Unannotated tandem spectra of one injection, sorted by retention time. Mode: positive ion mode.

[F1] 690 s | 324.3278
[
1. (242.249,267)
2. (324.328,999)
]

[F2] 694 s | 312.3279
[
1. (311.264,52)
2. (311.321,36)
3. (311.348,7)
4. (312.086,10)
5. (312.177,11)
6. (312.242,124)
7. (312.271,343)
8. (312.328,999)
9. (312.364,84)
]

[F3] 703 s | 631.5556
[
1. (264.289,83)
2. (279.212,81)
3. (347.295,78)
4. (435.385,92)
5. (530.513,816)
6. (549.439,130)
7. (563.423,82)
8. (571.463,83)
9. (572.495,73)
10. (573.435,999)
11. (587.538,138)
12. (595.532,96)
13. (596.727,95)
14. (599.825,199)
15. (603.420,139)
16. (612.593,436)
17. (613.516,835)
18. (614.669,391)
]

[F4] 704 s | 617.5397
[
1. (319.261,48)
2. (337.188,74)
3. (473.374,33)
4. (505.331,33)
5. (513.181,76)
6. (519.460,36)
7. (525.496,38)
8. (530.410,999)
9. (534.448,33)
10. (535.375,54)
11. (541.377,56)
12. (557.199,55)
13. (559.455,152)
14. (573.071,40)
15. (581.445,34)
16. (582.463,36)
17. (599.288,517)
18. (600.592,107)
]

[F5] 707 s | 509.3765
[
1. (259.266,54)
2. (305.263,48)
3. (369.357,87)
4. (411.404,80)
5. (421.402,52)
6. (423.378,55)
7. (425.390,46)
8. (427.351,60)
9. (439.406,103)
10. (448.441,65)
11. (449.387,71)
12. (450.323,57)
13. (451.398,381)
14. (453.475,57)
15. (463.474,75)
16. (473.469,67)
17. (491.304,999)
18. (492.349,232)
]

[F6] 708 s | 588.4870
[
1. (308.344,64)
2. (315.289,62)
3. (388.385,89)
4. (456.414,69)
5. (463.463,67)
6. (501.512,146)
7. (503.553,61)
8. (506.467,86)
9. (507.187,101)
10. (518.552,74)
11. (527.956,132)
12. (530.322,471)
13. (542.262,111)
14. (552.377,90)
15. (553.444,157)
16. (560.585,65)
17. (570.390,999)
18. (571.452,434)
]

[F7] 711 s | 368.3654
[
1. (93.940,104)
2. (115.149,78)
3. (159.117,94)
4. (181.974,999)
5. (199.984,162)
6. (274.814,78)
7. (309.280,335)
8. (321.780,90)
9. (323.997,95)
10. (327.081,133)
11. (350.287,337)
]

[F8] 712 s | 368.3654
[
1. (83.075,57)
2. (181.973,450)
3. (200.017,276)
4. (213.204,54)
5. (282.139,62)
6. (284.265,60)
7. (286.188,173)
8. (298.248,84)
9. (308.064,130)
10. (309.326,370)
11. (310.237,67)
12. (323.299,77)
13. (324.069,62)
14. (327.083,73)
15. (340.252,53)
16. (350.340,999)
17. (351.334,155)
18. (360.084,50)
]

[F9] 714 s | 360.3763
[
1. (88.114,69)
2. (105.140,165)
3. (109.023,70)
4. (122.130,451)
5. (197.239,139)
6. (216.202,83)
7. (226.105,57)
8. (235.090,91)
9. (238.216,103)
10. (256.230,138)
11. (258.283,76)
12. (264.209,185)
13. (274.145,62)
14. (285.010,79)
15. (314.351,61)
16. (316.305,86)
17. (342.385,999)
18. (343.393,104)
]

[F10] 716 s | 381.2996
[
1. (363.273,7)
2. (381.302,999)
]

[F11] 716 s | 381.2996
[
1. (165.034,51)
2. (209.046,58)
3. (229.190,53)
4. (239.206,70)
5. (255.285,48)
6. (261.086,49)
7. (269.130,49)
8. (299.237,58)
9. (307.217,70)
10. (311.344,110)
11. (315.368,54)
12. (321.201,90)
13. (339.270,74)
14. (345.352,81)
15. (353.298,60)
16. (362.271,477)
17. (363.311,999)
18. (364.375,47)
]

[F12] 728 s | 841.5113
[
1. (553.367,16)
2. (559.377,15)
3. (581.421,999)
4. (585.341,14)
5. (627.342,16)
6. (729.589,14)
7. (736.533,16)
8. (759.548,38)
9. (760.464,27)
10. (765.754,24)
11. (780.884,39)
12. (782.611,39)
13. (783.468,23)
14. (805.665,36)
15. (810.276,17)
16. (822.557,39)
17. (823.530,106)
18. (824.613,27)
]

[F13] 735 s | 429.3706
[
1. (163.208,40)
2. (243.269,37)
3. (263.322,34)
4. (285.306,44)
5. (303.291,73)
6. (317.157,37)
7. (319.100,86)
8. (331.319,90)
9. (340.997,169)
10. (355.365,65)
11. (359.416,114)
12. (361.125,35)
13. (371.410,79)
14. (379.280,36)
15. (383.384,80)
16. (387.318,41)
17. (411.456,999)
18. (412.383,149)
]

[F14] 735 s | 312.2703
[
1. (167.995,36)
2. (199.968,13)
3. (312.271,999)
]

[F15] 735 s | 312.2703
[
1. (160.177,112)
2. (185.199,83)
3. (187.178,178)
4. (197.173,88)
5. (200.231,126)
6. (214.214,106)
7. (215.096,109)
8. (216.215,91)
9. (227.176,127)
10. (230.139,113)
11. (255.312,207)
12. (256.286,118)
13. (266.227,87)
14. (268.322,150)
15. (269.279,283)
16. (277.335,90)
17. (294.290,999)
18. (295.296,93)
]

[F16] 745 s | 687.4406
[
1. (349.305,161)
2. (432.174,104)
3. (481.438,163)
4. (514.978,104)
5. (526.411,98)
6. (600.486,127)
7. (602.200,163)
8. (605.420,159)
9. (611.403,97)
10. (627.412,198)
11. (629.491,529)
12. (641.557,114)
13. (643.731,156)
14. (651.565,125)
15. (668.534,294)
16. (669.569,999)
17. (670.578,308)
18. (678.291,95)
]

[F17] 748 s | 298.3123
[
1. (297.240,16)
2. (297.284,9)
3. (297.333,6)
4. (298.081,20)
5. (298.157,9)
6. (298.228,21)
7. (298.255,371)
8. (298.288,8)
9. (298.312,999)
]

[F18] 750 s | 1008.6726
[
1. (600.364,345)
2. (709.904,466)
3. (710.995,564)
4. (731.453,440)
5. (732.419,543)
6. (733.412,265)
7. (766.276,923)
8. (767.146,999)
9. (805.489,298)
10. (820.732,266)
11. (822.483,588)
12. (823.533,673)
13. (897.755,441)
14. (923.395,532)
15. (926.743,368)
16. (932.279,307)
17. (972.703,400)
18. (990.704,882)
]

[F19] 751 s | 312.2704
[
1. (294.233,8)
2. (312.271,999)
]

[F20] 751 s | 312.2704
[
1. (99.080,198)
2. (109.123,154)
3. (159.130,264)
4. (173.126,199)
5. (185.217,155)
6. (202.198,152)
7. (215.199,294)
8. (220.158,206)
9. (226.112,178)
10. (227.239,212)
11. (241.208,191)
12. (255.258,237)
13. (283.332,394)
14. (293.327,184)
15. (294.343,999)
16. (295.232,454)
17. (303.310,191)
18. (305.112,129)
]

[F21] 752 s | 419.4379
[
1. (401.287,5)
2. (419.438,999)
]

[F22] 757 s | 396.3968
[
1. (96.056,577)
2. (151.930,598)
3. (187.113,549)
4. (309.285,570)
5. (319.325,577)
6. (336.330,624)
7. (342.109,597)
8. (349.220,636)
9. (352.937,580)
10. (378.322,999)
]

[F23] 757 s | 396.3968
[
1. (193.208,121)
2. (227.096,136)
3. (250.268,253)
4. (272.274,135)
5. (274.296,144)
6. (286.292,226)
7. (296.313,129)
8. (299.233,131)
9. (313.313,166)
10. (324.232,136)
11. (325.350,295)
12. (328.305,140)
13. (330.373,621)
14. (336.317,539)
15. (337.283,173)
16. (364.381,215)
17. (368.189,129)
18. (379.304,999)
]

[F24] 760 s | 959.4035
[
1. (645.037,157)
2. (653.338,172)
3. (737.621,133)
4. (761.810,125)
5. (826.541,136)
6. (843.045,160)
7. (861.841,140)
8. (874.745,144)
9. (875.715,142)
10. (877.888,125)
11. (899.121,312)
12. (899.735,395)
13. (914.716,171)
14. (915.682,128)
15. (923.567,199)
16. (929.811,125)
17. (940.918,572)
18. (941.644,999)
]

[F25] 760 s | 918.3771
[
1. (343.177,80)
2. (581.305,90)
3. (662.398,135)
4. (678.526,90)
5. (787.764,128)
6. (792.652,155)
7. (833.060,219)
8. (835.432,79)
9. (836.593,152)
10. (838.818,91)
11. (857.721,86)
12. (858.514,485)
13. (859.849,173)
14. (860.571,197)
15. (872.722,82)
16. (873.779,96)
17. (874.657,92)
18. (900.521,999)
]

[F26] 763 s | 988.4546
[
1. (578.433,214)
2. (642.608,206)
3. (702.432,394)
4. (759.534,254)
5. (860.701,252)
6. (874.562,230)
7. (893.626,224)
8. (901.272,999)
9. (906.608,222)
10. (928.480,235)
11. (929.380,537)
12. (930.517,364)
13. (943.870,464)
14. (950.672,256)
15. (960.744,243)
16. (969.600,850)
17. (970.756,511)
18. (971.407,323)
]

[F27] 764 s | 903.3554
[
1. (393.128,102)
2. (394.139,85)
3. (395.163,32)
4. (491.142,44)
5. (492.147,63)
6. (493.167,66)
7. (509.154,37)
8. (510.186,99)
9. (511.168,87)
10. (568.171,47)
11. (666.195,36)
12. (667.199,68)
13. (707.293,34)
14. (783.335,44)
15. (784.390,303)
16. (785.273,999)
17. (824.255,104)
18. (825.283,412)
]

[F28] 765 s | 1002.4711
[
1. (266.840,468)
2. (493.458,383)
3. (533.299,283)
4. (617.331,583)
5. (627.046,416)
6. (704.802,376)
7. (719.695,483)
8. (731.769,441)
9. (897.674,541)
10. (920.542,631)
11. (940.737,385)
12. (955.702,387)
13. (958.797,710)
14. (960.385,293)
15. (965.941,302)
16. (984.046,718)
17. (984.742,999)
18. (986.618,378)
]

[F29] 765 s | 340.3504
[
1. (102.092,6)
2. (256.265,51)
3. (257.269,156)
4. (258.272,82)
5. (340.355,999)
]

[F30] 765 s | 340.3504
[
1. (102.063,14)
2. (239.299,11)
3. (256.238,303)
4. (257.279,999)
5. (258.248,166)
6. (266.302,16)
7. (281.277,16)
8. (312.322,24)
9. (322.255,47)
]

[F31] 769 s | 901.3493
[
1. (275.065,14)
2. (315.143,12)
3. (391.082,68)
4. (393.099,174)
5. (431.235,28)
6. (449.054,43)
7. (491.148,99)
8. (509.144,145)
9. (567.127,74)
10. (606.941,13)
11. (665.232,80)
12. (685.186,29)
13. (705.287,27)
14. (783.210,999)
15. (803.006,12)
16. (823.229,364)
17. (841.270,15)
18. (883.128,14)
]

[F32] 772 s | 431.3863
[
1. (173.081,53)
2. (231.152,41)
3. (275.280,63)
4. (307.285,55)
5. (320.977,75)
6. (333.404,104)
7. (343.172,109)
8. (345.355,53)
9. (347.333,55)
10. (349.145,57)
11. (359.745,42)
12. (361.224,58)
13. (371.318,52)
14. (389.368,63)
15. (395.404,64)
16. (398.800,47)
17. (413.384,999)
18. (414.404,172)
]

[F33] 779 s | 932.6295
[
1. (586.712,64)
2. (672.762,131)
3. (710.380,96)
4. (739.593,93)
5. (740.867,114)
6. (744.596,65)
7. (774.670,68)
8. (812.914,95)
9. (834.584,63)
10. (850.510,111)
11. (872.575,205)
12. (874.701,63)
13. (886.606,65)
14. (888.035,73)
15. (901.784,64)
16. (914.624,458)
17. (915.690,128)
18. (932.621,999)
]

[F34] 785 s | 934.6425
[
1. (527.307,99)
2. (583.408,94)
3. (659.620,106)
4. (675.487,125)
5. (692.609,171)
6. (693.415,239)
7. (731.458,320)
8. (747.157,131)
9. (748.127,156)
10. (749.209,999)
11. (787.638,197)
12. (804.907,115)
13. (843.388,188)
14. (852.551,177)
15. (874.540,218)
16. (876.552,233)
17. (899.555,260)
18. (916.625,274)
]

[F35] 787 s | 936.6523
[
1. (637.356,371)
2. (640.401,232)
3. (659.349,999)
4. (660.404,164)
5. (694.250,347)
6. (695.329,418)
7. (732.461,250)
8. (733.439,540)
9. (750.429,775)
10. (751.366,598)
11. (789.554,149)
12. (805.554,231)
13. (806.480,301)
14. (851.447,661)
15. (862.808,188)
16. (878.618,224)
17. (901.773,235)
18. (918.614,343)
]

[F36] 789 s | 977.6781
[
1. (497.434,309)
2. (605.593,289)
3. (622.999,272)
4. (668.472,276)
5. (685.500,378)
6. (697.646,296)
7. (699.413,351)
8. (721.487,374)
9. (751.681,288)
10. (795.619,431)
11. (837.894,409)
12. (892.587,278)
13. (895.812,340)
14. (917.508,307)
15. (918.577,283)
16. (919.756,275)
17. (941.923,328)
18. (959.733,999)
]

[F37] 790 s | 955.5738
[
1. (227.189,154)
2. (317.085,150)
3. (386.864,125)
4. (615.422,123)
5. (622.184,133)
6. (663.264,999)
7. (677.362,996)
8. (682.628,171)
9. (684.441,128)
10. (695.487,850)
11. (758.550,195)
12. (855.596,209)
13. (894.673,215)
14. (899.566,366)
15. (911.676,135)
16. (925.708,415)
17. (937.098,276)
18. (937.771,567)
]

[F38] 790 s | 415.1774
[
1. (107.032,715)
2. (119.052,137)
3. (149.070,180)
4. (159.020,581)
5. (161.053,70)
6. (171.133,105)
7. (189.146,123)
8. (201.028,280)
9. (213.045,149)
10. (219.082,447)
11. (231.021,387)
12. (249.022,699)
13. (267.112,99)
14. (309.101,999)
15. (355.193,64)
16. (396.332,206)
17. (397.282,568)
18. (398.270,183)
]

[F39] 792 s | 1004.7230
[
1. (431.360,228)
2. (588.264,237)
3. (622.623,242)
4. (658.608,194)
5. (723.508,229)
6. (725.843,198)
7. (786.627,186)
8. (825.672,251)
9. (888.877,259)
10. (892.702,376)
11. (928.820,448)
12. (943.903,203)
13. (944.927,290)
14. (946.624,495)
15. (957.382,182)
16. (973.687,176)
17. (976.874,240)
18. (986.747,999)
]

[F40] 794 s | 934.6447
[
1. (471.318,34)
2. (527.261,99)
3. (583.358,40)
4. (637.177,84)
5. (675.412,69)
6. (692.344,151)
7. (693.297,301)
8. (731.469,334)
9. (748.110,213)
10. (749.208,999)
11. (787.489,80)
12. (804.190,83)
13. (805.361,65)
14. (809.188,29)
15. (843.465,174)
16. (860.283,35)
17. (861.244,77)
18. (899.467,301)
]

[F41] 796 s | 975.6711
[
1. (339.949,284)
2. (378.172,329)
3. (391.360,406)
4. (409.478,214)
5. (485.084,240)
6. (531.613,179)
7. (663.531,784)
8. (715.568,574)
9. (731.733,543)
10. (734.317,225)
11. (761.573,304)
12. (851.535,218)
13. (915.051,434)
14. (918.535,183)
15. (919.477,331)
16. (939.772,999)
17. (945.232,308)
18. (957.785,508)
]

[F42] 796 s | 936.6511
[
1. (529.561,148)
2. (637.360,271)
3. (641.202,232)
4. (659.439,974)
5. (661.525,703)
6. (694.382,386)
7. (695.350,359)
8. (732.506,227)
9. (733.437,448)
10. (750.001,652)
11. (751.074,999)
12. (751.775,453)
13. (789.543,264)
14. (807.541,268)
15. (851.126,141)
16. (901.622,514)
17. (918.718,469)
18. (919.682,151)
]

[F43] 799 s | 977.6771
[
1. (531.288,170)
2. (667.484,173)
3. (679.271,145)
4. (700.448,113)
5. (732.301,159)
6. (763.471,108)
7. (764.722,147)
8. (857.647,248)
9. (893.369,139)
10. (895.567,177)
11. (896.403,133)
12. (913.263,112)
13. (915.436,131)
14. (916.636,174)
15. (917.648,313)
16. (919.930,138)
17. (950.450,192)
18. (959.628,999)
]

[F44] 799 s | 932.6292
[
1. (341.215,212)
2. (525.173,417)
3. (604.054,422)
4. (635.395,190)
5. (672.602,586)
6. (676.362,304)
7. (700.708,183)
8. (728.560,252)
9. (787.451,790)
10. (838.678,189)
11. (846.622,261)
12. (847.367,182)
13. (872.545,256)
14. (896.577,247)
15. (900.609,999)
16. (901.538,292)
17. (914.674,595)
18. (915.582,381)
]

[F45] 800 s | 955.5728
[
1. (459.201,41)
2. (558.500,33)
3. (605.438,40)
4. (635.506,43)
5. (661.394,49)
6. (677.406,38)
7. (685.323,40)
8. (695.535,54)
9. (839.724,33)
10. (843.495,132)
11. (865.602,42)
12. (873.252,55)
13. (898.490,89)
14. (899.538,999)
15. (911.585,69)
16. (925.579,67)
17. (927.639,52)
18. (937.253,60)
]

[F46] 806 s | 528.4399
[
1. (273.083,61)
2. (305.199,63)
3. (359.376,87)
4. (439.289,121)
5. (441.363,151)
6. (445.982,88)
7. (470.492,83)
8. (471.523,63)
9. (472.374,80)
10. (482.584,72)
11. (492.431,155)
12. (493.470,60)
13. (496.556,76)
14. (509.460,659)
15. (510.379,999)
16. (511.447,339)
17. (519.443,113)
18. (528.443,142)
]

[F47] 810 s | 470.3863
[
1. (243.866,32)
2. (283.258,198)
3. (318.138,36)
4. (344.303,167)
5. (345.300,999)
6. (354.359,41)
7. (370.428,36)
8. (383.441,49)
9. (384.345,33)
10. (385.268,34)
11. (396.354,34)
12. (410.314,81)
13. (412.425,72)
14. (425.160,33)
15. (428.415,49)
16. (442.445,40)
17. (452.355,961)
18. (453.391,174)
]

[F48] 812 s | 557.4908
[
1. (189.085,72)
2. (253.155,75)
3. (278.213,77)
4. (353.320,85)
5. (425.181,120)
6. (429.343,92)
7. (447.426,79)
8. (470.424,181)
9. (473.433,83)
10. (475.332,150)
11. (481.191,157)
12. (497.510,147)
13. (499.473,148)
14. (521.531,234)
15. (527.315,79)
16. (529.286,75)
17. (539.446,999)
18. (540.326,331)
]

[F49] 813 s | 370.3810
[
1. (123.112,65)
2. (175.060,28)
3. (213.185,27)
4. (227.147,456)
5. (232.129,40)
6. (233.246,33)
7. (244.030,46)
8. (258.175,27)
9. (274.291,25)
10. (285.128,37)
11. (287.313,27)
12. (288.308,81)
13. (311.333,85)
14. (325.292,28)
15. (328.208,106)
16. (342.368,67)
17. (352.380,999)
18. (353.358,410)
]

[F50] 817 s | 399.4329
[
1. (151.178,56)
2. (179.158,55)
3. (199.052,88)
4. (231.233,89)
5. (255.132,109)
6. (257.268,59)
7. (273.162,72)
8. (299.123,504)
9. (301.238,57)
10. (327.261,56)
11. (329.220,66)
12. (338.303,99)
13. (340.355,95)
14. (343.157,53)
15. (353.303,87)
16. (357.243,56)
17. (381.304,999)
18. (382.388,153)
]

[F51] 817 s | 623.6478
[
1. (312.344,999)
2. (337.328,57)
3. (340.308,24)
4. (497.526,18)
5. (509.589,25)
6. (511.431,19)
7. (541.290,22)
8. (551.312,20)
9. (555.478,17)
10. (561.487,22)
11. (563.511,61)
12. (565.399,54)
13. (577.459,26)
14. (579.670,21)
15. (587.617,20)
16. (595.648,19)
17. (605.546,213)
18. (606.545,68)
]

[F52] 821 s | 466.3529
[
1. (275.008,15)
2. (343.299,21)
3. (346.329,14)
4. (358.302,21)
5. (383.079,20)
6. (384.339,15)
7. (385.394,24)
8. (396.347,14)
9. (407.399,20)
10. (408.275,48)
11. (424.131,15)
12. (430.436,14)
13. (438.471,34)
14. (447.737,50)
15. (448.422,304)
16. (449.327,271)
17. (457.080,31)
18. (466.353,999)
]

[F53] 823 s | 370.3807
[
1. (178.183,26)
2. (190.237,46)
3. (202.161,34)
4. (205.132,37)
5. (217.276,30)
6. (227.155,894)
7. (257.320,43)
8. (269.197,26)
9. (294.348,32)
10. (301.305,35)
11. (309.359,59)
12. (310.380,146)
13. (311.361,128)
14. (318.948,47)
15. (325.688,42)
16. (327.350,28)
17. (352.417,999)
18. (353.396,850)
]

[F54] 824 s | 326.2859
[
1. (325.276,93)
2. (325.367,9)
3. (326.109,9)
4. (326.193,14)
5. (326.229,11)
6. (326.257,46)
7. (326.286,999)
8. (326.345,70)
9. (326.382,115)
]

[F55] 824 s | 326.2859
[
1. (145.039,192)
2. (159.178,239)
3. (173.118,441)
4. (185.126,284)
5. (227.181,566)
6. (228.229,219)
7. (240.243,204)
8. (243.245,199)
9. (252.244,178)
10. (256.288,327)
11. (267.215,196)
12. (270.247,163)
13. (281.314,235)
14. (283.317,202)
15. (298.338,338)
16. (307.682,234)
17. (308.313,999)
18. (309.321,680)
]

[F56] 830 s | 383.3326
[
1. (95.094,125)
2. (137.099,74)
3. (161.099,80)
4. (163.193,225)
5. (177.206,80)
6. (191.238,123)
7. (217.186,74)
8. (257.250,98)
9. (259.260,69)
10. (267.208,106)
11. (271.212,72)
12. (287.173,91)
13. (299.282,92)
14. (327.268,94)
15. (355.290,115)
16. (364.452,98)
17. (365.378,999)
18. (366.372,87)
]

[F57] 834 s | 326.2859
[
1. (325.275,100)
2. (325.331,6)
3. (325.363,8)
4. (326.109,13)
5. (326.193,8)
6. (326.257,50)
7. (326.286,999)
8. (326.338,84)
9. (326.376,136)
]

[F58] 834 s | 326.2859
[
1. (88.107,157)
2. (159.192,180)
3. (174.201,205)
4. (183.143,188)
5. (187.089,189)
6. (199.159,256)
7. (200.208,246)
8. (202.206,374)
9. (214.179,153)
10. (230.230,200)
11. (241.181,168)
12. (242.240,174)
13. (251.095,270)
14. (266.240,204)
15. (268.068,182)
16. (270.272,165)
17. (308.349,999)
18. (309.264,439)
]

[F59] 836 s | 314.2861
[
1. (185.837,5)
2. (197.087,5)
3. (286.308,8)
4. (308.761,5)
5. (314.286,999)
]

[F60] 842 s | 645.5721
[
1. (341.353,39)
2. (346.388,56)
3. (423.507,39)
4. (463.338,35)
5. (557.607,39)
6. (558.583,999)
7. (561.573,34)
8. (569.273,52)
9. (585.295,87)
10. (587.365,139)
11. (599.510,36)
12. (601.495,63)
13. (609.348,36)
14. (610.520,37)
15. (615.650,41)
16. (626.452,83)
17. (627.578,585)
18. (628.607,125)
]

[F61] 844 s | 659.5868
[
1. (399.975,63)
2. (516.518,113)
3. (523.518,63)
4. (558.626,485)
5. (561.468,75)
6. (572.600,173)
7. (583.498,163)
8. (596.789,88)
9. (598.481,79)
10. (599.385,160)
11. (600.530,100)
12. (601.486,618)
13. (613.542,78)
14. (623.537,91)
15. (640.510,136)
16. (641.524,999)
17. (642.551,392)
18. (659.590,625)
]

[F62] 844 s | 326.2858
[
1. (325.279,75)
2. (325.311,25)
3. (325.360,8)
4. (325.987,7)
5. (326.109,17)
6. (326.286,999)
7. (326.339,112)
8. (326.374,127)
]

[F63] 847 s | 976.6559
[
1. (457.167,333)
2. (513.276,179)
3. (563.359,112)
4. (569.286,194)
5. (619.441,46)
6. (621.274,39)
7. (622.328,236)
8. (623.196,999)
9. (675.457,45)
10. (677.411,49)
11. (678.534,433)
12. (679.352,366)
13. (681.538,64)
14. (733.642,64)
15. (734.255,65)
16. (735.238,271)
17. (790.978,37)
18. (791.629,47)
]

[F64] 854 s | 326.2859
[
1. (325.276,65)
2. (325.361,8)
3. (326.105,14)
4. (326.286,999)
5. (326.339,120)
6. (326.380,115)
]

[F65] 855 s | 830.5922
[
1. (184.207,185)
2. (532.263,147)
3. (571.698,469)
4. (645.600,273)
5. (693.404,251)
6. (708.605,155)
7. (745.349,208)
8. (770.476,224)
9. (771.634,425)
10. (772.574,539)
11. (784.651,186)
12. (786.544,206)
13. (787.825,170)
14. (794.616,158)
15. (798.632,152)
16. (811.792,496)
17. (812.628,999)
18. (813.624,341)
]

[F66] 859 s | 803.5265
[
1. (213.122,51)
2. (293.136,39)
3. (311.229,79)
4. (339.283,516)
5. (367.295,62)
6. (385.193,430)
7. (465.266,66)
8. (475.369,91)
9. (603.810,39)
10. (721.449,38)
11. (727.494,41)
12. (729.573,67)
13. (741.722,36)
14. (743.489,71)
15. (745.377,69)
16. (759.681,37)
17. (784.805,57)
18. (785.506,999)
]

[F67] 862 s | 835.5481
[
1. (95.086,22)
2. (120.967,78)
3. (137.872,12)
4. (160.853,12)
5. (168.028,231)
6. (184.074,42)
7. (266.005,999)
8. (272.298,24)
9. (278.307,12)
10. (346.180,13)
11. (396.007,12)
12. (416.330,12)
13. (549.480,12)
14. (570.465,11)
15. (570.549,287)
16. (592.535,45)
17. (637.789,11)
18. (659.780,11)
]

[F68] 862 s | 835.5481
[
1. (265.916,999)
2. (479.131,25)
3. (570.499,420)
4. (592.501,56)
5. (593.293,30)
6. (650.641,36)
7. (690.412,209)
8. (691.372,19)
9. (737.572,116)
10. (738.637,21)
11. (748.484,33)
12. (753.541,18)
13. (775.669,27)
14. (777.376,37)
15. (789.575,27)
16. (816.615,28)
17. (817.625,110)
18. (818.456,20)
]

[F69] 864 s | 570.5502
[
1. (123.134,60)
2. (135.106,80)
3. (137.116,91)
4. (149.155,112)
5. (153.083,61)
6. (225.107,783)
7. (254.300,266)
8. (272.305,999)
9. (299.276,64)
10. (328.232,183)
11. (370.073,62)
12. (472.403,61)
13. (496.465,155)
14. (510.356,58)
15. (512.366,96)
16. (524.625,63)
17. (552.399,342)
18. (553.481,225)
]

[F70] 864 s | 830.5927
[
1. (283.165,227)
2. (524.580,267)
3. (570.705,959)
4. (571.790,599)
5. (631.527,196)
6. (645.496,364)
7. (743.698,280)
8. (748.575,398)
9. (770.094,295)
10. (771.532,558)
11. (772.524,684)
12. (773.374,297)
13. (784.691,243)
14. (787.365,201)
15. (794.478,545)
16. (811.769,518)
17. (812.595,999)
18. (813.541,549)
]

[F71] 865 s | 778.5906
[
1. (183.990,999)
2. (185.022,299)
3. (186.074,84)
4. (506.596,21)
5. (513.244,14)
6. (662.420,13)
7. (690.536,17)
8. (693.297,12)
9. (696.496,11)
10. (716.589,11)
11. (719.548,15)
12. (720.481,34)
13. (734.576,22)
14. (735.646,17)
15. (743.590,15)
16. (760.517,274)
17. (761.548,17)
18. (778.597,93)
]

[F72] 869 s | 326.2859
[
1. (125.973,7)
2. (267.206,6)
3. (279.835,5)
4. (326.286,999)
]

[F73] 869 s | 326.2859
[
1. (111.148,223)
2. (160.148,187)
3. (173.161,222)
4. (183.148,999)
5. (186.173,217)
6. (188.184,162)
7. (199.157,184)
8. (200.070,183)
9. (214.182,325)
10. (228.147,162)
11. (241.300,176)
12. (256.210,274)
13. (267.164,403)
14. (268.165,307)
15. (269.263,255)
16. (279.062,169)
17. (308.384,628)
18. (309.263,606)
]

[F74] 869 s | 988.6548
[
1. (469.220,481)
2. (525.304,157)
3. (563.235,121)
4. (581.228,284)
5. (633.281,96)
6. (634.518,467)
7. (635.232,999)
8. (637.333,50)
9. (675.347,42)
10. (689.376,60)
11. (690.379,216)
12. (691.131,573)
13. (693.640,48)
14. (745.424,93)
15. (746.409,90)
16. (747.317,234)
17. (803.368,93)
18. (970.733,48)
]

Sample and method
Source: Homo sapiens
Mass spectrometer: LTQ Orbitrap Velos
Treatment: viral protein NSP9 plasmid
Time: 48 h
Material: cells
Strain: HEK293T
Dataset: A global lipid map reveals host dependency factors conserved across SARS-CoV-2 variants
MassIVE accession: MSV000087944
